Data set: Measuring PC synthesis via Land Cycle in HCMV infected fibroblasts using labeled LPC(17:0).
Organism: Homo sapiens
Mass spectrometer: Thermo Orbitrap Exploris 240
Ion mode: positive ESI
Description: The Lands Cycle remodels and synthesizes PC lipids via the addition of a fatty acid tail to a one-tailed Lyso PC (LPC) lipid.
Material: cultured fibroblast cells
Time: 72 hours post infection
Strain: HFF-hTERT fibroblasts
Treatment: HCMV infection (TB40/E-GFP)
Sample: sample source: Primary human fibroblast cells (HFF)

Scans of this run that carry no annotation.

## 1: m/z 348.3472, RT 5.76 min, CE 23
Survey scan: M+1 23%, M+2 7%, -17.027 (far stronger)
mz_values: [77.2004,79.5929,88.3628,103.2961,106.2834,118.3416,123.6190,149.7804,291.7603,304.0402]
intensity_values: [95.0,96.4,86.0,96.0,87.5,89.8,95.7,96.1,91.0,100.0]

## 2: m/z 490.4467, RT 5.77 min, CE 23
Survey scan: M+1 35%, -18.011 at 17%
mz_values: [88.9782,125.9842,202.0890,247.1181]
intensity_values: [81.9,66.1,100.0,77.3]

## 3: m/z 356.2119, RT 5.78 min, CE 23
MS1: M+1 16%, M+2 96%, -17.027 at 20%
mz_values: [122.8790,153.9496,172.9630,286.0099]
intensity_values: [40.3,48.9,45.3,100.0]

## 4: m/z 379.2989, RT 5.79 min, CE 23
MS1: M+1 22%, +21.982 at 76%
mz_values: [149.1516,221.0230,316.2046,379.2990]
intensity_values: [2.4,2.2,2.5,100.0]

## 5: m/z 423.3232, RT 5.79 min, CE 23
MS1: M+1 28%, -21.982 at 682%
mz_values: [73.8794,312.8464,408.8426,423.3260]
intensity_values: [1.2,1.3,1.2,100.0]

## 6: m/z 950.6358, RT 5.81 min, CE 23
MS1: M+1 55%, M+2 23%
mz_values: [259.1692,260.1731,433.1835,527.3039,637.4113,639.4240,729.3995,747.4078,785.4596,841.5309]
intensity_values: [100.0,1.4,1.1,1.6,1.7,1.4,1.5,1.1,1.7,1.3]

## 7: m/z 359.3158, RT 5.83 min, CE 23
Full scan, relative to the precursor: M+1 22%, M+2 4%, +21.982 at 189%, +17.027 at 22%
mz_values: [93.0266,185.2404,202.0774,359.3123]
intensity_values: [16.2,16.8,100.0,97.5]

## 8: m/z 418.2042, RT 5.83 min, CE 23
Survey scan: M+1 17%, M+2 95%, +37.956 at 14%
mz_values: [202.0780,243.8730,333.0087]
intensity_values: [100.0,15.4,18.8]

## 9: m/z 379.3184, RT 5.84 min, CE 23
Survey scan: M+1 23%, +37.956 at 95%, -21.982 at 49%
mz_values: [89.0600,117.8767,156.0682,170.8750,202.0780,379.3193]
intensity_values: [1.3,1.2,1.1,0.9,5.4,100.0]

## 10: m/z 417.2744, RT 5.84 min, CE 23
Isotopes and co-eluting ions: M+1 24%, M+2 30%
mz_values: [81.0046,108.9760,130.0154,202.0774,204.9939]
intensity_values: [18.9,23.8,25.0,100.0,20.8]

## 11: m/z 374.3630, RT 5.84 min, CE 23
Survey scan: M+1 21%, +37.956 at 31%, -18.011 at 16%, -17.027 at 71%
mz_values: [52.0512,52.2463,60.8722,74.7069,80.2038,80.7270,84.5890,202.0774,374.3628]
intensity_values: [1.2,1.4,1.4,1.3,1.5,1.6,1.2,5.6,100.0]

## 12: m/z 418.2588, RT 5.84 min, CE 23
mz_values: [77.0394,169.9282,202.0775,400.2669]
intensity_values: [27.1,26.8,100.0,32.3]

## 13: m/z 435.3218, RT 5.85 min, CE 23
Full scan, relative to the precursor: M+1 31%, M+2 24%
mz_values: [56.9825,166.8985,202.0782,232.8561,254.8868]
intensity_values: [16.6,19.2,100.0,17.8,21.4]

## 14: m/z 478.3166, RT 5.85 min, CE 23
mz_values: [51.9641,72.0891,202.0778,458.7438]
intensity_values: [26.7,24.5,100.0,22.2]

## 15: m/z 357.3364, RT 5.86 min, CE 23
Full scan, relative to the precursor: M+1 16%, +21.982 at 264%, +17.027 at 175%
mz_values: [56.0291,61.9001,171.9251,202.0780,262.1893,294.2736]
intensity_values: [20.2,21.5,22.0,100.0,24.8,25.4]

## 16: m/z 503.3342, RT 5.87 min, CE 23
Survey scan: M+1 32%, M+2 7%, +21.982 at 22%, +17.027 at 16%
mz_values: [74.0648,167.0557,202.0776,281.0508,299.0609,359.0278,415.0379,429.2618,489.4146,503.3338]
intensity_values: [1.0,1.8,4.1,1.2,4.4,1.5,4.6,1.7,1.3,100.0]

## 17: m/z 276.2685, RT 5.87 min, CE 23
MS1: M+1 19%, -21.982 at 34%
mz_values: [55.9058,89.9694,96.9048,108.9535,131.0417,198.1448,202.0774,203.0827,276.2685]
intensity_values: [2.3,2.2,2.8,2.3,2.1,2.0,9.6,2.2,100.0]

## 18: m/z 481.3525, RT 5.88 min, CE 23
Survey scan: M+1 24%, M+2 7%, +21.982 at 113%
mz_values: [127.1045,202.0779,345.0641]
intensity_values: [21.4,100.0,25.3]

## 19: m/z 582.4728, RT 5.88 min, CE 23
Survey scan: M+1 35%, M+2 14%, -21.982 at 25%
mz_values: [102.1277,202.0775,203.0811,301.0606,397.4373,498.4715,558.8610]
intensity_values: [100.0,83.6,33.1,24.6,25.0,27.1,27.7]

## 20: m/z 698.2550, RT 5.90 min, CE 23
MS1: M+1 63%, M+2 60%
mz_values: [102.1270,184.0737,202.0778,221.0852,233.7657,239.0945,243.1260,295.1034,299.0628,442.1273]
intensity_values: [18.9,22.0,100.0,30.6,21.8,25.9,23.2,50.0,25.1,20.0]

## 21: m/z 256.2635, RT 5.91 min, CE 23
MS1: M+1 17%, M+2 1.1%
mz_values: [256.2634]
intensity_values: [100.0]

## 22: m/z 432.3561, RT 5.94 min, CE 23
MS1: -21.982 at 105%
mz_values: [201.9775,202.0777,232.9949,264.0252,272.0849,362.0250,375.8269,432.3560]
intensity_values: [3.0,13.1,2.9,3.5,2.7,3.8,3.7,100.0]

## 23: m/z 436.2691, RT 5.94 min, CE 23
mz_values: [65.0812,83.9722,202.0777,203.0810,395.3013,405.4930,406.2236]
intensity_values: [15.8,14.5,100.0,19.7,17.1,16.5,16.6]

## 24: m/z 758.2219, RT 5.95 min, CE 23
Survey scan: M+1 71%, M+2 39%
mz_values: [184.0734,202.0783,239.0947,281.0511,299.0618,355.0705,359.0285,415.0364,429.0890,503.1077]
intensity_values: [52.4,17.9,19.8,35.4,100.0,41.2,37.4,47.5,68.2,58.6]

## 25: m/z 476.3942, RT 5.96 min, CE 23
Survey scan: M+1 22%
mz_values: [152.0706,174.1334,183.1672,202.0777,276.0137,292.9072,336.1208,438.1838]
intensity_values: [29.6,20.8,23.8,100.0,22.0,18.1,20.9,26.0]

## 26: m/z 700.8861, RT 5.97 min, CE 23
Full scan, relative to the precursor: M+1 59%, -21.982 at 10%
mz_values: [202.0782,239.0952,314.0847,314.1078,315.0881,419.8792,545.2512,559.4813,691.8821,700.8857]
intensity_values: [8.4,2.3,100.0,5.4,7.6,2.7,2.6,2.6,4.8,47.1]

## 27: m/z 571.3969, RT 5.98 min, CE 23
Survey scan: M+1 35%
mz_values: [115.8928,202.0770,305.9915,487.2866,571.3965]
intensity_values: [0.5,2.4,0.5,0.5,100.0]

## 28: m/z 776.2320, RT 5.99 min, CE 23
mz_values: [184.0733,185.0770,202.0782,299.0626,355.0700,359.0286,371.1018,429.0890,757.5579,758.5673]
intensity_values: [100.0,3.2,6.4,3.8,12.0,3.2,6.9,7.3,3.8,12.4]

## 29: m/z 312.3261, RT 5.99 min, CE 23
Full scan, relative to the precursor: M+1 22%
mz_values: [202.0778,312.3260]
intensity_values: [0.6,100.0]

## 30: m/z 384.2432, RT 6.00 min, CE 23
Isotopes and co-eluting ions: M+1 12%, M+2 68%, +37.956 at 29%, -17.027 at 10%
mz_values: [93.0288,110.8474,160.9241,163.0605,202.0775,206.1031,214.9286]
intensity_values: [19.2,19.4,20.0,19.0,100.0,18.5,24.4]

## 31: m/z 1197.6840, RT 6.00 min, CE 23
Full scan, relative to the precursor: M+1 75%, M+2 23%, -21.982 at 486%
mz_values: [202.0778,336.0666,520.5106,620.9202,884.6069,885.6038,1031.7954,1179.6732,1180.6764,1197.6830]
intensity_values: [1.8,15.5,0.7,0.7,14.6,1.3,0.7,18.4,3.5,100.0]

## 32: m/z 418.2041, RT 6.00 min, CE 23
mz_values: [82.8964,202.0775,266.1488,269.8541]
intensity_values: [17.6,100.0,19.6,18.5]

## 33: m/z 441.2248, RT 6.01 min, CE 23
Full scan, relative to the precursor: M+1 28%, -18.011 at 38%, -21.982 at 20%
mz_values: [73.9948,87.0402,112.1169,116.9113,197.8802,202.0776,206.0230,401.8367,441.2244]
intensity_values: [1.3,1.4,1.2,1.6,1.4,5.6,1.3,1.3,100.0]

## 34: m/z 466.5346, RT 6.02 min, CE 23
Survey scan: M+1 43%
mz_values: [108.8463,121.9665,182.8027,201.0584,202.0775,332.7161,466.5344]
intensity_values: [0.9,1.0,1.0,0.9,4.7,0.9,100.0]

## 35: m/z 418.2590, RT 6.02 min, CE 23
mz_values: [65.9779,92.1095,94.0224,202.0776]
intensity_values: [20.4,18.5,17.5,100.0]

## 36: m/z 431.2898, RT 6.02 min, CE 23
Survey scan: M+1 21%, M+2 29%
mz_values: [81.9198,91.0575,108.8553,137.9715,202.0773,292.8497,333.3401,361.0258]
intensity_values: [24.0,35.0,19.6,21.5,97.0,22.3,20.8,100.0]

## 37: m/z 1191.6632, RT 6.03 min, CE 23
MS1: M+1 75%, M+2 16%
mz_values: [202.0775,261.0288,321.0485,542.3003,544.3307,861.0094,884.6082,885.6034,900.5777,1191.6692]
intensity_values: [9.0,3.2,3.2,25.4,2.9,2.8,14.2,3.1,25.6,100.0]

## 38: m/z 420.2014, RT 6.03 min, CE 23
mz_values: [78.1241,88.5771,95.9440,107.3931,142.4047,150.4471,165.4559,165.6327,169.2717,202.0773]
intensity_values: [18.9,22.7,21.9,22.0,20.5,19.3,21.1,21.3,20.0,100.0]

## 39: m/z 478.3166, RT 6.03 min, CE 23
mz_values: [111.9594,168.1707,202.0777,335.1816]
intensity_values: [28.0,27.7,100.0,28.9]

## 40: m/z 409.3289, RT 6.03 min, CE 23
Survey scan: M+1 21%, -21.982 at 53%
mz_values: [169.2133,202.0780,251.9136,302.6792,409.3287]
intensity_values: [0.5,2.8,0.5,0.6,100.0]

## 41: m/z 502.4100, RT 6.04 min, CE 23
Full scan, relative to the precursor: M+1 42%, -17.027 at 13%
mz_values: [202.0781,243.2687,264.2691,281.0513,299.0624,305.7163,383.4479,415.0360]
intensity_values: [100.0,22.1,27.4,24.4,55.4,27.1,21.4,66.2]

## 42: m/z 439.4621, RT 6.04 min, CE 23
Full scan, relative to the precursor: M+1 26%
mz_values: [114.9815,121.1594,129.9609,134.0682,202.0780]
intensity_values: [21.6,21.3,20.8,19.9,100.0]

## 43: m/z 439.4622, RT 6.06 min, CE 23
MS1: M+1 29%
mz_values: [99.9728,128.8843,180.1205,185.9722,202.0775,277.3048,365.7279,365.8736,432.1193]
intensity_values: [20.4,16.7,23.1,22.3,100.0,19.7,21.0,19.8,17.6]

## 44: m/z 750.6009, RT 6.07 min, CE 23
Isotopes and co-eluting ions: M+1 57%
mz_values: [135.9164,184.0735,202.0777,233.8243,501.4127,552.5774,560.5607]
intensity_values: [5.8,100.0,31.4,6.5,6.9,6.0,6.0]

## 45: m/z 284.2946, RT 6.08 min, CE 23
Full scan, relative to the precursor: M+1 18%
mz_values: [202.0777,284.2948]
intensity_values: [0.9,100.0]

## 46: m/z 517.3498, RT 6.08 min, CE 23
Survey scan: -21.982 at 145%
mz_values: [64.8897,79.8765,129.0784,160.9837,202.0783,244.1226,325.8835,443.2768,475.4012,517.3494]
intensity_values: [2.0,1.8,1.7,2.1,8.5,1.7,1.8,2.9,4.8,100.0]

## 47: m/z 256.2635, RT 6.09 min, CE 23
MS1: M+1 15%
mz_values: [202.0780,256.2635]
intensity_values: [0.6,100.0]

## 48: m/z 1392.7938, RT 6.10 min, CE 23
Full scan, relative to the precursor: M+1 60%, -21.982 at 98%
mz_values: [202.0779,1101.7025,1102.7058,1348.8109,1392.7977]
intensity_values: [2.1,100.0,7.6,3.2,21.1]

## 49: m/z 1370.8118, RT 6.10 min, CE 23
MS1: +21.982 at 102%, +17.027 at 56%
mz_values: [186.0762,202.0777,204.0867,264.2687,274.0915,366.1399,534.5245,696.5764,858.6280,1061.7118]
intensity_values: [22.0,10.8,100.0,13.0,15.9,22.1,49.0,13.8,9.8,13.0]

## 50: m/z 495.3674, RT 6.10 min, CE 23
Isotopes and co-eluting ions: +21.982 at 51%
mz_values: [56.9608,211.9982,230.0804,243.0656,244.7443,426.7233]
intensity_values: [93.2,93.5,88.4,100.0,82.2,90.1]

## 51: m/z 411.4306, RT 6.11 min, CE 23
mz_values: [98.9248,169.1364,284.1292]
intensity_values: [88.2,100.0,92.7]

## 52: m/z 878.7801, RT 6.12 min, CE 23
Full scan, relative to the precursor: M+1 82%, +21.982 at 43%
mz_values: [184.0737,207.9642,283.0193,319.8551,321.3160,338.3417,351.0154,369.3002,397.3310,747.2554]
intensity_values: [20.3,8.9,11.4,8.2,14.2,100.0,10.3,39.2,75.8,8.9]

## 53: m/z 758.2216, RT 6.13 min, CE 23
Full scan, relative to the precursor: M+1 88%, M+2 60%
mz_values: [184.0730,239.0944,281.0506,299.0614,355.0700,359.0286,415.0364,429.0884,503.1077,617.5112]
intensity_values: [40.8,20.2,27.7,100.0,40.4,34.9,31.0,52.1,51.0,15.0]

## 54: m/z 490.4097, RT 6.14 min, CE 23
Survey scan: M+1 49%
mz_values: [64.0172,116.8658,152.0703,360.3228,377.1877,378.1906,433.2516,434.2533]
intensity_values: [8.7,10.3,11.6,11.2,28.9,70.5,21.0,100.0]

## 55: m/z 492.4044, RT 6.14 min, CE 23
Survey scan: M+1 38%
mz_values: [110.0146,161.9164,172.1329,175.1565]
intensity_values: [61.8,64.2,100.0,71.2]

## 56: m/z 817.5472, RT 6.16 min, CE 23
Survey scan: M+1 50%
mz_values: [184.0732,283.0191,307.9082,433.2329,479.2176,505.2336,523.0637,534.3593,535.4711,799.5945]
intensity_values: [100.0,63.6,12.4,38.8,18.7,46.4,14.5,13.5,17.0,22.8]

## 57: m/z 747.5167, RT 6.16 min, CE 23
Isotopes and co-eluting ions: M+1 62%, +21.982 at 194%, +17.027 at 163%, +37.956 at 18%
mz_values: [79.0177,174.0735,177.8733,184.0735,185.0775,325.2744,339.2933,416.0402,535.5531,604.7662]
intensity_values: [7.5,6.7,7.9,100.0,7.3,8.3,10.2,6.9,7.4,6.5]

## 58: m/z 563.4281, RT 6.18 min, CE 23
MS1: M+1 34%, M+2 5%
mz_values: [562.5645,563.4279]
intensity_values: [0.9,100.0]

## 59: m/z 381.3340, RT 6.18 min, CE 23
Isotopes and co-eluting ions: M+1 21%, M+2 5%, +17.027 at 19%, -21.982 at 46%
mz_values: [56.9175,80.0472,190.8002,260.9160,377.7352,381.3334]
intensity_values: [1.0,0.9,1.0,1.1,1.0,100.0]

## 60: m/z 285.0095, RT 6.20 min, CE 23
mz_values: [202.0776,268.9779]
intensity_values: [100.0,29.3]
